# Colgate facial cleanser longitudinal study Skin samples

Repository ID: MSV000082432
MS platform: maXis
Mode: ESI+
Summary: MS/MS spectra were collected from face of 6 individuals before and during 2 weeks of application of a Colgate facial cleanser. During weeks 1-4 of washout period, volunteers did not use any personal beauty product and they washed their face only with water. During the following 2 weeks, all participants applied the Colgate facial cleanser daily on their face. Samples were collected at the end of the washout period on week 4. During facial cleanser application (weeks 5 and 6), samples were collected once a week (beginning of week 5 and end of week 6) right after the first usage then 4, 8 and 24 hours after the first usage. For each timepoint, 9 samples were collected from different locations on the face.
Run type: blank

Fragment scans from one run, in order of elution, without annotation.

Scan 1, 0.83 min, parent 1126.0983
ABUNDANT (> 20 %): 188.0684; 205.0959; 922.0219. LESS ABUNDANT (5–20 %): 189.0745; 206.0971; 923.0013. LOW ABUNDANCE (≤ 5 %): 170.0629; 203.0570; 203.1357; 306.0099; 415.2366; 613.0747; 677.9742; 791.0016.

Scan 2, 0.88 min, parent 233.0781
ABUNDANT (> 20 %): 233.0797. LESS ABUNDANT (5–20 %): 128.9477; 132.0285; 143.1071; 159.0690; 185.0978; 187.1422; 197.0706; 200.0949; 212.9488.

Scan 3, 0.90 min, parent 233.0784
ABUNDANT (> 20 %): 233.0799. LESS ABUNDANT (5–20 %): 197.1149; 215.1272. LOW ABUNDANCE (≤ 5 %): 217.1036.

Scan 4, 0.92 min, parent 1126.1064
ABUNDANT (> 20 %): 188.0694; 205.0957; 922.0136. LESS ABUNDANT (5–20 %): 206.0980. LOW ABUNDANCE (≤ 5 %): 119.0610; 132.1049; 189.0752; 203.0521; 203.1337; 207.1034; 229.9259; 321.9385; 563.9911; 789.9886; 921.9073; 923.0146; 924.0177; 943.9977.

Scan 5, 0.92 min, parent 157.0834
ABUNDANT (> 20 %): 93.0448; 157.0825. LESS ABUNDANT (5–20 %): 125.0081. LOW ABUNDANCE (≤ 5 %): 141.0493.

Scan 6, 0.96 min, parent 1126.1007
ABUNDANT (> 20 %): 188.0699; 205.0967; 922.0150. LESS ABUNDANT (5–20 %): 189.0718; 206.0984; 923.0139. LOW ABUNDANCE (≤ 5 %): 209.0830; 235.9679; 375.0332; 623.9702; 642.1817; 677.9836; 944.0136.

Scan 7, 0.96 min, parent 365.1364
ABUNDANT (> 20 %): 365.1350. LESS ABUNDANT (5–20 %): 157.0823; 183.0983; 188.0797; 206.0977; 237.0880; 247.1069; 299.1292; 337.1772; 342.1758; 363.2081. LOW ABUNDANCE (≤ 5 %): 348.1467.

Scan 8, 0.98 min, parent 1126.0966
ABUNDANT (> 20 %): 188.0700; 205.0965. LESS ABUNDANT (5–20 %): 206.1012; 922.0035. LOW ABUNDANCE (≤ 5 %): 170.0633; 189.0709; 566.9601; 677.9846; 923.0198.

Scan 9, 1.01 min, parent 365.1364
ABUNDANT (> 20 %): 205.0914; 365.1381. LESS ABUNDANT (5–20 %): 104.0535; 167.0747; 182.0885; 183.0985; 188.0686; 191.0601; 215.0260; 221.0851; 226.0850; 235.1319; 237.1157; 245.0913; 277.0279; 289.1335; 291.0929; 299.1276.

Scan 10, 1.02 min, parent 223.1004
ABUNDANT (> 20 %): 120.0860; 165.0705; 174.1025; 177.0061; 190.0764.

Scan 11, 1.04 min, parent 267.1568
ABUNDANT (> 20 %): 141.0924; 267.1540. LESS ABUNDANT (5–20 %): 167.1074; 183.1005; 184.1055; 189.0506; 198.0573; 207.1393; 216.9629; 231.1614; 243.0657; 249.0885.

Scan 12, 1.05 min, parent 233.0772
ABUNDANT (> 20 %): 233.0771. LOW ABUNDANCE (≤ 5 %): 86.0968; 151.0705; 159.9680; 199.0883; 207.0228; 208.9717; 217.0737; 219.0651; 227.9447.

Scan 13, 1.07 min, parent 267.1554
ABUNDANT (> 20 %): 267.1592. LESS ABUNDANT (5–20 %): 83.0822; 93.0716; 117.0760; 132.0981; 147.0817; 149.1320; 166.0910; 177.0840; 205.1256; 229.1262; 247.1325; 249.1517; 265.1542. LOW ABUNDANCE (≤ 5 %): 190.1281.

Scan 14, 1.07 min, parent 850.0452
ABUNDANT (> 20 %): 808.0029; 850.0412. LESS ABUNDANT (5–20 %): 204.9525; 228.9089; 236.9628; 250.9321; 299.9261; 319.9363; 383.1538; 408.0013; 443.0518; 563.9667; 605.0450; 655.9753; 675.9786; 676.0391; 676.9878; 808.9963.

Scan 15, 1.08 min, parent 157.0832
ABUNDANT (> 20 %): 157.0845. LESS ABUNDANT (5–20 %): 106.9862.

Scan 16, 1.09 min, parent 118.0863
ABUNDANT (> 20 %): 118.0865. LOW ABUNDANCE (≤ 5 %): 89.0875.

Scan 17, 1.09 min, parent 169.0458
ABUNDANT (> 20 %): 148.0239; 169.0434. LESS ABUNDANT (5–20 %): 112.0732; 119.1048; 159.0146.

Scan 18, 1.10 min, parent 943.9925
ABUNDANT (> 20 %): 944.0005. LESS ABUNDANT (5–20 %): 205.0894; 227.0807; 227.1162; 255.1207; 313.1259; 359.0941; 383.0871; 391.9563; 434.1310; 437.2443; 462.1634; 540.8952; 611.0648; 736.0068; 737.2209; 814.8844; 941.4562.

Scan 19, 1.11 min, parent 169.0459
ABUNDANT (> 20 %): 126.0644; 144.9654; 161.0690; 169.0480.

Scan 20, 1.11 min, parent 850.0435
ABUNDANT (> 20 %): 808.0008; 850.0457. LESS ABUNDANT (5–20 %): 161.0351; 225.9318; 236.9599; 237.9468; 249.0574; 265.0365; 337.9518; 443.1902; 557.1410; 563.9720; 583.9851; 655.9628; 675.9893; 700.1103; 808.9807; 809.0486.

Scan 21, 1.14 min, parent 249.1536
ABUNDANT (> 20 %): 159.9722; 184.9722; 192.0778; 209.0822; 232.0918; 249.1562. LESS ABUNDANT (5–20 %): 143.0956; 157.0969; 161.0004; 189.0707; 229.9913; 231.1182.

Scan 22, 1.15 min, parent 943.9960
ABUNDANT (> 20 %): 943.9888. LESS ABUNDANT (5–20 %): 205.1008; 213.0787; 227.0795; 269.1185; 365.9695; 369.1103; 412.1432; 427.0357; 438.9938; 454.8635; 473.2454; 540.9556; 623.2137; 625.0955; 676.8588; 689.1398; 738.2020.

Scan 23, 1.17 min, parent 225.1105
ABUNDANT (> 20 %): 225.1099. LESS ABUNDANT (5–20 %): 106.0333; 120.0821; 174.0724; 175.1225; 178.9735; 179.1075; 195.0558; 207.1357.

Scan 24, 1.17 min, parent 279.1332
ABUNDANT (> 20 %): 95.0829; 114.0537; 116.0701; 135.0610; 136.0728; 149.0216; 166.0884; 171.1397; 189.0874; 220.0989; 221.0861; 233.1381; 234.1314; 263.1043. LESS ABUNDANT (5–20 %): 264.0944.

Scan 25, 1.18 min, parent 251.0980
ABUNDANT (> 20 %): 95.0504; 251.1007. LESS ABUNDANT (5–20 %): 107.0814; 115.0030; 169.1185; 235.1193.

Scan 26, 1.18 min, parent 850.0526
ABUNDANT (> 20 %): 807.9970; 808.9846. LESS ABUNDANT (5–20 %): 188.0690; 203.0334; 209.0780; 236.9588; 245.9306; 246.9364; 274.9727; 391.9650; 392.9370; 411.9424; 514.9526; 523.9607; 564.0056; 675.9725; 680.0071; 810.0006.

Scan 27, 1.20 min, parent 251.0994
ABUNDANT (> 20 %): 166.0847; 251.0963. LESS ABUNDANT (5–20 %): 135.1202; 161.0929; 166.9780; 171.1081; 185.0417; 193.0492; 197.1220; 209.0790; 232.1328; 234.1593; 243.0664; 246.1078.

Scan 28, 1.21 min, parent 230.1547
ABUNDANT (> 20 %): 86.0957; 111.0317; 116.0722; 118.0902; 159.1400; 182.9850; 183.1073; 211.1348; 213.0694; 230.1507. LESS ABUNDANT (5–20 %): 225.7956.

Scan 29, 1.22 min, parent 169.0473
ABUNDANT (> 20 %): 111.0797; 151.0923; 169.0473.

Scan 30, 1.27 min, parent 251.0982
ABUNDANT (> 20 %): 135.0838; 155.1055; 187.1473; 249.1608; 251.0998.

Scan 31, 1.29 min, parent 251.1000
ABUNDANT (> 20 %): 103.0413; 211.0982; 229.0628; 232.1400; 233.0790; 233.2052; 235.1062. LESS ABUNDANT (5–20 %): 249.0545.

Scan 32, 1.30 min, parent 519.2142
ABUNDANT (> 20 %): 188.0735; 205.0967. LESS ABUNDANT (5–20 %): 189.0774; 233.0725; 241.1034; 245.0854; 249.0647; 249.1518; 251.0771; 262.0582; 272.1700; 337.0989; 339.0754; 377.1080; 412.1468; 452.9404; 475.0612; 516.2490.

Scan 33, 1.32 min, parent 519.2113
ABUNDANT (> 20 %): 188.0708; 205.0963. LESS ABUNDANT (5–20 %): 133.0706; 189.0778; 206.0962; 214.0647; 244.0643; 245.1022; 274.1230; 305.1394; 321.1282; 328.1084; 337.1080; 355.1064; 391.1767; 402.0145; 428.2809; 517.2863.

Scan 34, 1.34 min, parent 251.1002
ABUNDANT (> 20 %): 134.0731; 251.1024. LESS ABUNDANT (5–20 %): 95.0258; 161.0592; 178.0842; 183.1025; 184.0990; 192.1100; 193.1199; 209.0807; 215.0270; 235.1030.

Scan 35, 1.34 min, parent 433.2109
ABUNDANT (> 20 %): 188.0685; 205.0973. LESS ABUNDANT (5–20 %): 157.0853; 169.0824; 195.0011; 206.0983; 223.0969; 227.1755; 229.1184; 233.0933; 245.0767; 298.1430; 301.1690; 313.1795; 331.2104; 358.2199; 364.9513; 413.1575.

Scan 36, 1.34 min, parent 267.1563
ABUNDANT (> 20 %): 267.1570. LESS ABUNDANT (5–20 %): 111.0809; 166.0826; 172.1196; 179.1778; 191.1077; 207.0976; 209.1878; 221.0483; 227.2005; 229.1154; 231.0838; 239.0396; 249.0447; 265.1442.

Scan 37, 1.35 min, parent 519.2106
ABUNDANT (> 20 %): 188.0680; 205.0966. LESS ABUNDANT (5–20 %): 95.0096; 137.0589; 146.0539; 149.0586; 189.0766; 206.1048; 215.0590; 227.0623; 243.0467; 265.1014; 275.0919; 292.0834; 315.1402; 333.1198; 486.2396; 507.5033.

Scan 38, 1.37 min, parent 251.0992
ABUNDANT (> 20 %): 251.1017. LESS ABUNDANT (5–20 %): 83.0864; 97.0980; 120.0770; 123.0773; 179.0510; 235.2023; 245.9794; 246.1073; 249.1247. LOW ABUNDANCE (≤ 5 %): 105.0649.

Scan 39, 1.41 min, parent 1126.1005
ABUNDANT (> 20 %): 188.0700; 205.0959; 922.0117. LESS ABUNDANT (5–20 %): 189.0753; 206.0993. LOW ABUNDANCE (≤ 5 %): 789.9930; 923.0156.

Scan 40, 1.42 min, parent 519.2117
ABUNDANT (> 20 %): 188.0724; 205.0977. LESS ABUNDANT (5–20 %): 159.0906; 180.0706; 181.0901; 189.0721; 206.0963; 229.1182; 249.1288; 249.1710; 251.0979; 291.0776; 291.1012; 293.1185; 365.1359; 439.2163; 457.0463. LOW ABUNDANCE (≤ 5 %): 188.7754.

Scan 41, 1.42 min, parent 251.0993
ABUNDANT (> 20 %): 232.0744; 251.1016. LESS ABUNDANT (5–20 %): 149.1384; 163.0696; 221.0765; 231.9917; 235.0853; 235.1996; 246.9818; 249.1495. LOW ABUNDANCE (≤ 5 %): 184.0993.

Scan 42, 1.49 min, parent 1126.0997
ABUNDANT (> 20 %): 188.0725; 205.0970; 922.0090; 923.0055. LESS ABUNDANT (5–20 %): 189.0739; 206.1003; 207.1003; 209.0859; 321.0820; 352.0136; 437.9625; 472.1756; 565.9758; 579.2021; 628.0888; 709.0840; 734.0872; 853.2169.

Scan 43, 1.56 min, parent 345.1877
ABUNDANT (> 20 %): 183.0994; 185.0790. LESS ABUNDANT (5–20 %): 163.0770; 181.0867; 184.1030; 186.0844; 221.0508; 283.1472. LOW ABUNDANCE (≤ 5 %): 153.0625; 176.1110; 215.0974; 219.0839; 229.1088; 233.0761; 246.0575; 263.1500; 282.0056; 317.0948.

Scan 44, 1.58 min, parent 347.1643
ABUNDANT (> 20 %): 183.0988; 185.0779. LESS ABUNDANT (5–20 %): 163.1059; 184.1028; 185.1132; 186.0852; 187.0825; 205.0709; 210.0903; 217.0831; 327.2154; 345.1508. LOW ABUNDANCE (≤ 5 %): 136.0752; 137.0755; 153.0559; 189.0558; 281.1387; 283.1524.

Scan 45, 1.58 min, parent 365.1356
ABUNDANT (> 20 %): 365.1323. LESS ABUNDANT (5–20 %): 115.1147; 163.0946; 181.0818; 229.0870; 232.0754; 239.0542; 239.1153; 243.1008; 277.1027; 305.0871; 319.1487; 333.1451; 360.7922. LOW ABUNDANCE (≤ 5 %): 185.0780; 314.9784.

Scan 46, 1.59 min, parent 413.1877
ABUNDANT (> 20 %): 182.9497; 185.0749; 186.0817; 251.0161; 251.0988; 267.1188; 367.1543; 411.1289. LESS ABUNDANT (5–20 %): 143.1059; 213.1080; 225.1130; 252.1053; 252.9906; 256.1241; 338.1691; 345.1234; 353.1815; 355.0496.

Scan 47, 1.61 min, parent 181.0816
ABUNDANT (> 20 %): 159.9737; 163.0968; 165.0500; 181.0807. LESS ABUNDANT (5–20 %): 106.0652; 157.9724; 165.0946; 167.0242. LOW ABUNDANCE (≤ 5 %): 145.0840.

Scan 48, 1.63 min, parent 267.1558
ABUNDANT (> 20 %): 267.1544. LESS ABUNDANT (5–20 %): 146.9720; 171.0704; 179.0995; 185.0836; 191.1409; 193.0521; 207.1854; 209.1853; 223.1032; 251.2342; 265.1418. LOW ABUNDANCE (≤ 5 %): 209.0806; 237.2140.

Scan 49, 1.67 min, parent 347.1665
ABUNDANT (> 20 %): 185.0789. LESS ABUNDANT (5–20 %): 153.0590; 164.0802; 170.0680; 183.1026; 186.0802. LOW ABUNDANCE (≤ 5 %): 130.0516; 165.0802; 184.0979; 187.0867; 199.0900; 228.1354; 229.0672; 306.1543; 311.0630; 327.0548; 331.1227; 345.2457.

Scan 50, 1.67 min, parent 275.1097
ABUNDANT (> 20 %): 275.1126. LESS ABUNDANT (5–20 %): 75.0521; 95.0507; 116.0343; 147.1150; 162.0417; 181.0985; 191.9900; 202.0845; 236.0655; 239.1304; 255.1415; 255.1886; 256.1526; 257.1418; 258.0272; 258.1216; 259.0993.

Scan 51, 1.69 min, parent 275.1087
ABUNDANT (> 20 %): 124.0153; 157.0924; 275.1067. LESS ABUNDANT (5–20 %): 111.0804; 125.0946; 160.0965; 187.1415; 188.0752; 193.1295; 202.0829; 205.9885; 217.1111; 237.0651; 246.9728; 259.1042. LOW ABUNDANCE (≤ 5 %): 258.2489.

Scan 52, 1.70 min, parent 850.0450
ABUNDANT (> 20 %): 807.9999. LESS ABUNDANT (5–20 %): 268.9211; 276.9809; 291.9155; 306.0090; 320.9286; 388.9847; 411.9360; 431.9527; 563.9451; 563.9792; 675.9815; 696.0090; 809.0008; 850.0461. LOW ABUNDANCE (≤ 5 %): 210.9244; 655.9756; 676.9918.

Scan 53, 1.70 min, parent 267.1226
ABUNDANT (> 20 %): 113.0580; 138.1297; 139.1067; 144.1071; 147.1182; 153.1673; 163.1475; 178.9995; 192.1398; 193.0180; 223.0455; 248.0517; 249.0804; 249.1496; 251.2364; 265.1493; 267.1245.

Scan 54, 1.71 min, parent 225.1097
ABUNDANT (> 20 %): 143.1030; 169.9832; 182.9835; 185.0767; 191.1423; 202.9699; 202.9932; 207.1027. LESS ABUNDANT (5–20 %): 136.0771.

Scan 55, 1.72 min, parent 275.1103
ABUNDANT (> 20 %): 275.1130. LESS ABUNDANT (5–20 %): 95.0827; 174.0647; 184.0778; 189.1091; 202.0805; 223.1631; 230.1306; 241.1449; 257.0659; 257.1122; 257.2477; 258.1398; 259.1134. LOW ABUNDANCE (≤ 5 %): 205.0922; 217.0667; 246.0872.

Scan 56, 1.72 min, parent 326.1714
ABUNDANT (> 20 %): 112.0887; 140.0036; 153.0641; 153.8665; 166.0470; 177.1143; 208.1066; 267.2766; 307.1745; 326.1708. LESS ABUNDANT (5–20 %): 122.0732; 137.1324; 156.0740; 181.0780; 198.0835; 201.0504; 231.1172; 267.1251.

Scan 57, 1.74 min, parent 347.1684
ABUNDANT (> 20 %): 185.0782. LESS ABUNDANT (5–20 %): 183.1023; 186.0793. LOW ABUNDANCE (≤ 5 %): 107.0868; 111.0833; 143.0557; 153.0546; 177.0992; 187.0513; 217.1664; 255.0993; 260.0360; 272.0224; 305.1395; 307.0204; 311.2209; 329.2022; 331.1135.

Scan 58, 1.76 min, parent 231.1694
ABUNDANT (> 20 %): 231.1676. LESS ABUNDANT (5–20 %): 116.0682; 132.1004; 139.0683. LOW ABUNDANCE (≤ 5 %): 117.0714; 185.0875; 185.1668; 186.0935; 188.1271; 195.0378; 213.1077; 229.1539.

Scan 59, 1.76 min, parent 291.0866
ABUNDANT (> 20 %): 123.0424; 139.0397; 147.0502; 151.0420; 152.0387; 165.0552; 169.0414; 170.0556; 176.0540; 188.0702; 251.0190; 289.1461; 291.0894. LESS ABUNDANT (5–20 %): 197.1891; 205.0923; 207.0598; 246.0948; 247.0419.

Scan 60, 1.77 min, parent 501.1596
ABUNDANT (> 20 %): 156.0808; 206.0642; 337.0963; 338.1153; 501.1548. LESS ABUNDANT (5–20 %): 151.0424; 187.0718; 203.0240; 209.0588; 227.0848; 243.0282; 247.0521; 265.1356; 299.1443; 317.1961; 355.1821; 379.0682; 456.3044.

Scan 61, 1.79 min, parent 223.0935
ABUNDANT (> 20 %): 223.0957. LESS ABUNDANT (5–20 %): 117.0662; 145.0788; 182.9509; 196.1293; 197.0995. LOW ABUNDANCE (≤ 5 %): 205.1911.

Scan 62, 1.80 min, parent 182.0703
ABUNDANT (> 20 %): 95.0818; 113.9621; 114.8845; 123.0789; 125.0540; 136.0767; 137.9749; 141.9596; 149.0098; 155.0729; 159.9729; 163.0838; 165.0892; 177.9760. LESS ABUNDANT (5–20 %): 158.8768.

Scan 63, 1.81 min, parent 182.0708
ABUNDANT (> 20 %): 90.0607; 95.0471; 99.0441; 113.9656; 127.0065; 139.0774; 140.9529; 141.9639; 158.9782; 164.0959; 165.0926; 177.9792.

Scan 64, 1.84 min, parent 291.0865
ABUNDANT (> 20 %): 139.0404; 165.0565; 291.0829. LESS ABUNDANT (5–20 %): 107.0874; 120.0654; 123.0397; 148.0505; 152.0411; 161.0647; 167.1121; 205.1014; 208.0851; 238.0644; 245.1102; 247.0492; 249.0655; 289.0963; 289.1204.

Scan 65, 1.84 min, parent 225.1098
ABUNDANT (> 20 %): 225.1075. LESS ABUNDANT (5–20 %): 102.0525; 123.0725; 160.9907; 166.0873; 177.0482; 182.9844; 189.1403; 197.1280; 197.1905; 207.1013; 208.0910; 208.1382. LOW ABUNDANCE (≤ 5 %): 99.0810.

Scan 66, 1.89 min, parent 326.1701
ABUNDANT (> 20 %): 156.0781; 326.1731. LESS ABUNDANT (5–20 %): 95.0480; 148.1108; 180.1166; 183.1436; 185.0820; 222.0489; 238.1951; 247.1521; 262.1113; 262.1567; 264.1710; 267.1511; 307.1141; 307.1928; 309.1574; 318.1698.

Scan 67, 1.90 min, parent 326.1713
ABUNDANT (> 20 %): 326.1736. LESS ABUNDANT (5–20 %): 124.0915; 156.0726; 177.1298; 181.0768; 183.1461; 211.1434; 212.0691; 213.1880; 223.0447; 237.1801; 244.1244; 253.1546; 265.1383; 280.1640; 283.0546; 309.1400; 324.1672.

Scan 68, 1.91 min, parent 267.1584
ABUNDANT (> 20 %): 95.0473; 119.0862; 120.0796; 167.0746; 185.0758; 185.1343; 194.1149; 209.0776; 209.1198; 225.8883; 239.1526; 242.9033; 249.1588; 249.1879; 249.2405; 250.1164; 256.9341; 267.1597.

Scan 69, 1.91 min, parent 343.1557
ABUNDANT (> 20 %): 163.0749; 181.0494; 183.0605; 327.2002; 341.1564. LESS ABUNDANT (5–20 %): 95.0868; 133.0904; 167.0912; 174.1441; 180.0663; 182.0935; 203.1064; 219.0976; 239.1457; 245.1986; 283.1749; 285.2545; 309.1885.

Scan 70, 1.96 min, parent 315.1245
ABUNDANT (> 20 %): 149.0581; 297.1469. LESS ABUNDANT (5–20 %): 102.0561; 105.0303; 118.0920; 130.1592; 165.0568; 172.0444; 205.1081; 209.0822; 213.0477; 227.1759; 235.1045; 237.1105; 251.1016; 253.1090; 263.0923; 312.1021.

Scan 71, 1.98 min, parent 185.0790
ABUNDANT (> 20 %): 185.0780. LESS ABUNDANT (5–20 %): 93.0687; 109.0652; 111.0754; 124.0918; 148.0800; 153.0555; 166.0878; 167.1120; 181.1259. LOW ABUNDANCE (≤ 5 %): 127.0376.

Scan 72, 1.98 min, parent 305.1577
ABUNDANT (> 20 %): 137.0604; 305.1547. LESS ABUNDANT (5–20 %): 123.0408; 138.0683; 227.0164. LOW ABUNDANCE (≤ 5 %): 102.0540; 137.1021; 139.0654; 188.0639; 189.1033; 198.0403; 204.0616; 205.0865; 234.2352; 251.1750; 260.1217; 273.1071; 286.1278.

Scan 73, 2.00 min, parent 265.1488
ABUNDANT (> 20 %): 265.1487. LESS ABUNDANT (5–20 %): 116.0594; 120.0785; 121.0808; 126.0593; 152.0639; 165.0944; 171.1075; 173.0896; 174.1289; 179.0959; 187.1878; 193.0936; 205.0946; 206.1004; 207.1377; 247.1337; 249.0942.

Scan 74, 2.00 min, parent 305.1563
ABUNDANT (> 20 %): 305.1590. LESS ABUNDANT (5–20 %): 137.0570. LOW ABUNDANCE (≤ 5 %): 138.0603; 149.0602; 167.0696; 190.0422; 195.0202; 217.0943; 223.1044; 226.0326; 239.0526; 241.1396; 249.1022; 271.1924; 286.1903; 287.0477; 303.1257; 303.1539.
